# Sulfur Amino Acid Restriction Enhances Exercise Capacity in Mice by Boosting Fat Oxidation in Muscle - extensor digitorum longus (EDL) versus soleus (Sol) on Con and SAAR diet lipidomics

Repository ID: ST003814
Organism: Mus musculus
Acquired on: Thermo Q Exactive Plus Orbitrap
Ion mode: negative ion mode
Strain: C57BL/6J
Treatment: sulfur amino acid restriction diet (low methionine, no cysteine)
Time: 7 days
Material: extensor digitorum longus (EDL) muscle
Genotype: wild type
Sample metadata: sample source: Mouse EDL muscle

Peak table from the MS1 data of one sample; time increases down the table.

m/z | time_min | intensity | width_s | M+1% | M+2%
605.625 | 20.28 | 5.8e5 | 31 | 49 | -
619.641 | 20.33 | 4.0e5 | 17 | 41 | -
967.754 | 20.33 | 3.3e5 | 15 | 78 | 52
917.782 | 20.33 | 1.2e5 | 6 | - | -
411.348 | 20.35 | 9.9e4 | 128 | - | -
815.859 | 20.38 | 1.1e5 | 50 | - | -
943.798 | 20.40 | 1.1e5 | 7 | - | -
946.773 | 20.49 | 7.7e5 | 14 | 67 | 24
311.151 | 20.49 | 1.5e5 | 149 | - | -
945.768 | 20.52 | 5.3e5 | 10 | - | -
990.628 | 20.52 | 2.5e5 | 13 | 53 | -
877.896 | 20.52 | 1.0e5 | 38 | - | -
972.788 | 20.54 | 2.3e5 | 13 | 64 | -
789.692 | 20.54 | 1.7e5 | 7 | 48 | -
760.297 | 20.54 | 1.4e5 | 7 | - | -
633.656 | 20.56 | 5.6e5 | 18 | 51 | -
736.221 | 20.56 | 1.1e5 | 7 | - | -
763.278 | 20.56 | 1.0e5 | 24 | - | -
949.770 | 20.61 | 1.0e5 | 13 | - | -
671.562 | 20.65 | 1.9e5 | 8 | - | -
762.633 | 20.70 | 6.5e5 | 11 | - | -
895.753 | 20.72 | 2.0e5 | 8 | 59 | -
921.769 | 20.79 | 3.3e5 | 11 | 73 | 50
503.204 | 20.82 | 9.7e4 | 11 | - | -
